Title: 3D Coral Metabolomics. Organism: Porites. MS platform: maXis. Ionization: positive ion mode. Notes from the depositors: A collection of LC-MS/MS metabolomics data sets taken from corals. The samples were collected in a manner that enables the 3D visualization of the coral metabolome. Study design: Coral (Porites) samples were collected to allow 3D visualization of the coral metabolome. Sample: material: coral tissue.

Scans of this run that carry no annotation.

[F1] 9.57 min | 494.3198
|M/Z|INTENSITY [%]|
|:-:|:-:|
|127.0852|22|
|142.0991|30|
|153.0606|21|
|158.9828|19|
|177.1669|20|
|195.1375|20|
|200.8573|21|
|240.1042|20|
|259.1711|24|
|267.0966|20|
|271.0715|20|
|295.0860|20|
|309.1049|47|
|358.7745|22|
|365.1668|85|
|366.1707|65|
|383.1792|23|
|421.2303|100|
|475.3050|22|
|477.2956|47|
|486.5692|20|
|492.5613|37|

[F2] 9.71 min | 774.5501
|M/Z|INTENSITY [%]|
|:-:|:-:|
|134.9822|6|
|162.9997|10|
|168.0376|6|
|175.1064|6|
|233.1903|9|
|253.1358|8|
|259.0813|6|
|272.9695|7|
|294.9492|7|
|325.1680|6|
|340.1111|6|
|347.1527|6|
|443.7552|7|
|460.8293|7|
|471.3389|6|
|479.3304|6|
|564.4083|6|
|603.0594|8|
|603.4891|8|
|719.5034|7|
|772.5675|6|
|774.5477|100|

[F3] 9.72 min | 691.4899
|M/Z|INTENSITY [%]|
|:-:|:-:|
|123.0835|15|
|131.0869|18|
|147.0825|16|
|176.0599|13|
|181.1203|14|
|229.1314|14|
|256.0824|14|
|295.8853|15|
|298.8538|14|
|308.2913|14|
|309.2099|13|
|341.2037|14|
|343.2233|100|
|344.2343|22|
|347.2602|15|
|391.1969|16|
|429.2821|18|
|442.3452|14|
|485.3944|13|
|559.0187|13|
|630.5558|13|
|641.3685|13|

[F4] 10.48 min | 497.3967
|M/Z|INTENSITY [%]|
|:-:|:-:|
|104.0121|15|
|107.9670|12|
|124.1200|15|
|125.0208|15|
|137.0625|14|
|177.0980|18|
|178.0278|13|
|193.0812|13|
|197.1167|11|
|205.1138|11|
|238.1154|12|
|238.9074|16|
|242.2805|13|
|252.0997|11|
|279.0095|16|
|295.1166|12|
|350.1445|12|
|371.1730|12|
|477.8826|12|
|494.5640|65|
|495.5721|100|
|497.3937|88|

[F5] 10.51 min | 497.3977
|M/Z|INTENSITY [%]|
|:-:|:-:|
|104.0115|15|
|123.0417|19|
|133.0081|17|
|137.1085|16|
|158.9646|14|
|180.9627|15|
|182.9012|17|
|216.1011|16|
|219.0596|15|
|232.8962|16|
|239.1289|15|
|242.2807|21|
|277.0640|17|
|299.9652|16|
|317.0861|18|
|353.1641|15|
|421.2809|17|
|428.8627|16|
|494.3083|15|
|494.5659|83|
|495.5703|100|
|497.3990|20|

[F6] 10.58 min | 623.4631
|M/Z|INTENSITY [%]|
|:-:|:-:|
|82.9481|13|
|111.1146|12|
|127.1141|11|
|137.0617|12|
|165.0566|11|
|167.1112|12|
|211.2454|14|
|223.0876|11|
|250.1338|11|
|263.1347|14|
|291.1243|12|
|309.3076|11|
|337.0604|23|
|372.2622|12|
|387.3258|17|
|521.3893|24|
|531.1015|14|
|543.4727|11|
|558.4834|100|
|559.4908|20|
|620.4311|13|
|623.4676|25|

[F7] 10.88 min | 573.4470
|M/Z|INTENSITY [%]|
|:-:|:-:|
|87.9772|15|
|96.9213|14|
|119.0851|12|
|140.9025|13|
|147.0222|17|
|164.0825|15|
|178.9704|13|
|218.0483|13|
|241.1615|22|
|245.9949|14|
|254.8273|17|
|258.1190|13|
|264.1870|12|
|269.0491|14|
|269.1436|19|
|277.1893|12|
|337.1079|16|
|337.2429|14|
|366.1423|13|
|407.1854|15|
|421.2190|17|
|573.4505|100|

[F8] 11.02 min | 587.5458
|M/Z|INTENSITY [%]|
|:-:|:-:|
|80.9489|12|
|95.0924|12|
|121.1043|10|
|123.0487|10|
|143.0886|11|
|144.9876|10|
|167.9987|10|
|189.0459|12|
|198.8597|20|
|208.8943|10|
|211.0603|12|
|211.9392|11|
|286.1328|10|
|295.9225|11|
|302.1649|11|
|365.2182|10|
|391.1845|11|
|403.3235|11|
|440.8491|11|
|459.3226|14|
|585.2958|11|
|587.5494|100|

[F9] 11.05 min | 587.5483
|M/Z|INTENSITY [%]|
|:-:|:-:|
|90.9764|11|
|125.1031|14|
|128.9272|13|
|171.1000|13|
|175.1355|11|
|190.0183|13|
|197.0778|11|
|208.8929|19|
|216.9224|13|
|218.9655|11|
|222.0885|15|
|229.0775|13|
|255.1420|12|
|315.7813|13|
|322.2643|11|
|367.1287|12|
|392.2045|11|
|459.3287|11|
|469.3995|13|
|585.4960|15|
|585.8698|14|
|587.5460|100|

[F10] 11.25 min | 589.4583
|M/Z|INTENSITY [%]|
|:-:|:-:|
|98.9198|11|
|104.0092|10|
|109.1059|10|
|123.0449|10|
|133.0996|9|
|151.0127|10|
|159.1222|9|
|162.0138|9|
|163.0021|11|
|189.1663|10|
|199.1478|10|
|203.8855|11|
|211.0951|10|
|290.9547|11|
|310.3139|10|
|327.1386|12|
|393.2357|9|
|403.2559|10|
|435.3947|9|
|449.3837|12|
|587.5507|71|
|589.4605|100|

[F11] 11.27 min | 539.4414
|M/Z|INTENSITY [%]|
|:-:|:-:|
|80.9470|21|
|101.0604|12|
|147.1160|11|
|175.0152|10|
|181.0851|10|
|183.0673|10|
|194.1275|14|
|195.9903|10|
|210.0968|9|
|276.9573|10|
|277.9406|9|
|282.2794|24|
|299.3075|20|
|345.9161|10|
|347.1779|10|
|387.0670|9|
|391.1096|11|
|400.7604|11|
|535.9722|10|
|536.6075|30|
|537.6121|10|
|539.4439|100|

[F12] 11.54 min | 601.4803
|M/Z|INTENSITY [%]|
|:-:|:-:|
|82.9502|9|
|90.9766|6|
|130.1580|6|
|179.1836|7|
|181.0911|7|
|196.8658|6|
|203.0014|7|
|206.1117|6|
|208.8882|7|
|226.9524|10|
|231.2308|7|
|233.0298|8|
|243.9421|6|
|251.1288|7|
|257.9567|6|
|258.8162|7|
|355.1245|7|
|371.1657|6|
|465.2057|7|
|541.4323|8|
|551.1564|6|
|601.4824|100|

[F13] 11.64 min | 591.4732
|M/Z|INTENSITY [%]|
|:-:|:-:|
|90.9779|7|
|107.9708|9|
|133.9814|8|
|135.0013|8|
|175.0585|7|
|197.1216|9|
|198.8586|7|
|200.8819|8|
|211.2045|8|
|217.1271|8|
|220.9456|9|
|254.9822|8|
|276.1207|9|
|309.3244|9|
|310.3088|22|
|338.1078|8|
|449.2522|8|
|461.3395|8|
|588.5563|15|
|589.4600|8|
|589.5574|9|
|591.4744|100|

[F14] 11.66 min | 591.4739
|M/Z|INTENSITY [%]|
|:-:|:-:|
|81.0706|15|
|87.9791|13|
|115.1144|13|
|176.0703|14|
|210.0798|13|
|211.0461|12|
|221.1589|15|
|227.1976|13|
|249.1538|14|
|277.1462|12|
|288.9745|12|
|293.1696|12|
|310.3046|24|
|323.0528|12|
|333.2575|12|
|350.9256|12|
|354.1316|12|
|361.3918|16|
|587.5377|13|
|588.5455|29|
|589.3942|16|
|591.4722|100|

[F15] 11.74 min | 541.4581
|M/Z|INTENSITY [%]|
|:-:|:-:|
|82.9425|16|
|86.1150|17|
|90.9722|17|
|95.0903|20|
|101.0603|16|
|163.1211|13|
|164.0261|17|
|173.1308|14|
|179.1003|15|
|196.8649|16|
|206.8906|17|
|209.1584|14|
|222.0728|14|
|239.1525|16|
|256.8193|15|
|272.0794|14|
|278.9189|15|
|283.2855|16|
|303.1465|15|
|365.1341|16|
|506.3959|16|
|541.4594|100|

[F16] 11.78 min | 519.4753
|M/Z|INTENSITY [%]|
|:-:|:-:|
|91.0557|53|
|119.0914|63|
|124.0887|52|
|133.0994|48|
|135.1205|45|
|149.1360|47|
|151.1186|100|
|162.0288|56|
|165.0487|51|
|165.1253|49|
|179.1428|45|
|212.0461|46|
|249.1472|47|
|251.1215|55|
|271.3194|50|
|337.7536|46|
|346.0639|49|
|347.0298|47|
|352.9014|53|
|397.1909|46|
|462.9044|46|
|516.4521|47|

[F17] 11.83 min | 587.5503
|M/Z|INTENSITY [%]|
|:-:|:-:|
|89.0604|10|
|90.9765|12|
|114.8931|10|
|132.9877|11|
|135.1282|10|
|150.9765|10|
|158.9642|15|
|215.9992|10|
|216.9230|27|
|224.9837|10|
|253.1524|10|
|255.9305|13|
|288.9621|12|
|320.2661|10|
|323.1541|11|
|330.1814|12|
|339.1450|11|
|343.2206|12|
|347.2671|18|
|349.2700|12|
|366.9961|12|
|587.5523|100|

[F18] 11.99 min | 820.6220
|M/Z|INTENSITY [%]|
|:-:|:-:|
|170.1230|12|
|185.1304|13|
|216.9221|22|
|218.9263|10|
|233.0408|13|
|247.0304|13|
|253.1002|12|
|280.8210|10|
|339.8755|14|
|357.0620|10|
|367.1728|12|
|405.7136|11|
|420.8915|11|
|461.3571|12|
|481.7211|11|
|493.0430|12|
|495.0755|12|
|507.7875|10|
|528.7526|12|
|593.8765|11|
|818.5495|12|
|820.6218|100|

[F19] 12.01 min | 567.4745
|M/Z|INTENSITY [%]|
|:-:|:-:|
|82.9464|16|
|125.0541|12|
|132.9884|11|
|135.1209|14|
|158.9658|14|
|188.0390|12|
|190.0177|15|
|192.9251|11|
|226.9530|32|
|266.8497|12|
|282.2831|16|
|282.3224|11|
|286.3015|14|
|309.3269|14|
|310.3088|50|
|311.3138|11|
|347.0418|13|
|353.1825|11|
|371.1677|12|
|401.3148|13|
|483.2992|12|
|567.4790|100|

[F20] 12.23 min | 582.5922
|M/Z|INTENSITY [%]|
|:-:|:-:|
|138.9765|15|
|162.0466|15|
|163.9423|13|
|191.0325|13|
|193.0876|14|
|193.9880|15|
|255.0492|13|
|281.1113|14|
|281.2936|40|
|282.2794|100|
|283.2821|24|
|283.3453|13|
|285.2961|14|
|299.3063|92|
|301.1360|13|
|310.2975|13|
|327.3361|17|
|443.3108|13|
|537.5355|16|
|538.5327|21|
|579.4810|19|
|580.4990|13|

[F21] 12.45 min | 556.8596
|M/Z|INTENSITY [%]|
|:-:|:-:|
|47.9746|46|
|90.9784|37|
|166.1008|44|
|175.0911|40|
|190.0268|40|
|216.9259|63|
|218.9158|39|
|224.9806|36|
|226.9519|100|
|226.9888|45|
|233.0200|37|
|243.9424|45|
|262.0726|37|
|309.9488|44|
|327.2441|42|
|349.9370|46|
|365.1444|41|
|378.2616|38|
|408.9094|48|
|415.2972|40|
|421.3020|48|
|493.0063|37|

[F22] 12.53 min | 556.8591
|M/Z|INTENSITY [%]|
|:-:|:-:|
|74.0282|21|
|90.9817|24|
|113.0589|20|
|120.9904|21|
|158.9641|21|
|193.0515|25|
|195.0785|30|
|207.0622|20|
|216.9249|100|
|218.9394|21|
|220.1427|21|
|226.9551|40|
|229.0887|21|
|276.9471|23|
|290.9371|21|
|293.8561|20|
|311.1451|23|
|311.2853|21|
|338.1057|23|
|438.8600|21|
|440.9654|24|
|513.2766|26|

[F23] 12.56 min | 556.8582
|M/Z|INTENSITY [%]|
|:-:|:-:|
|82.9426|53|
|90.9820|64|
|104.0132|62|
|123.9405|53|
|152.1100|62|
|157.1001|78|
|158.9634|95|
|162.9967|61|
|181.0877|53|
|205.1078|68|
|210.9218|56|
|218.9237|56|
|226.9506|100|
|226.9728|82|
|245.1194|56|
|251.0619|57|
|254.8271|53|
|255.0556|56|
|273.0841|61|
|325.1568|56|
|337.0991|56|
|341.0791|75|

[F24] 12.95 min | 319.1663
|M/Z|INTENSITY [%]|
|:-:|:-:|
|93.0717|11|
|98.9217|10|
|110.0839|15|
|175.1245|11|
|196.0906|11|
|213.1143|32|
|213.1449|9|
|214.1113|10|
|215.0936|16|
|236.0980|13|
|237.1084|10|
|238.1210|14|
|239.1132|10|
|248.1005|11|
|249.1160|10|
|261.1146|17|
|261.1391|12|
|263.1119|11|
|265.1342|10|
|273.1300|10|
|278.1435|12|
|319.1660|100|

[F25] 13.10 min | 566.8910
|M/Z|INTENSITY [%]|
|:-:|:-:|
|90.9782|23|
|91.9840|9|
|96.9312|9|
|133.0906|11|
|158.9661|45|
|162.0647|9|
|184.8877|11|
|185.0797|10|
|209.0729|9|
|226.9254|10|
|226.9539|100|
|226.9922|11|
|282.2663|10|
|296.1420|9|
|300.3025|10|
|362.9243|9|
|363.9210|9|
|444.8240|10|
|449.2411|10|
|466.1662|11|
|537.2907|9|
|565.1195|15|

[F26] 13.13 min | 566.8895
|M/Z|INTENSITY [%]|
|:-:|:-:|
|90.9773|13|
|133.0811|14|
|142.0869|10|
|158.9648|48|
|162.9410|12|
|176.0595|12|
|211.1108|11|
|216.9194|16|
|224.0146|11|
|226.9516|100|
|230.1401|13|
|232.8863|13|
|240.0635|12|
|310.3044|11|
|329.2449|11|
|362.2042|15|
|362.9233|11|
|365.0965|15|
|404.0341|13|
|450.9732|13|
|478.7682|14|
|565.1257|11|
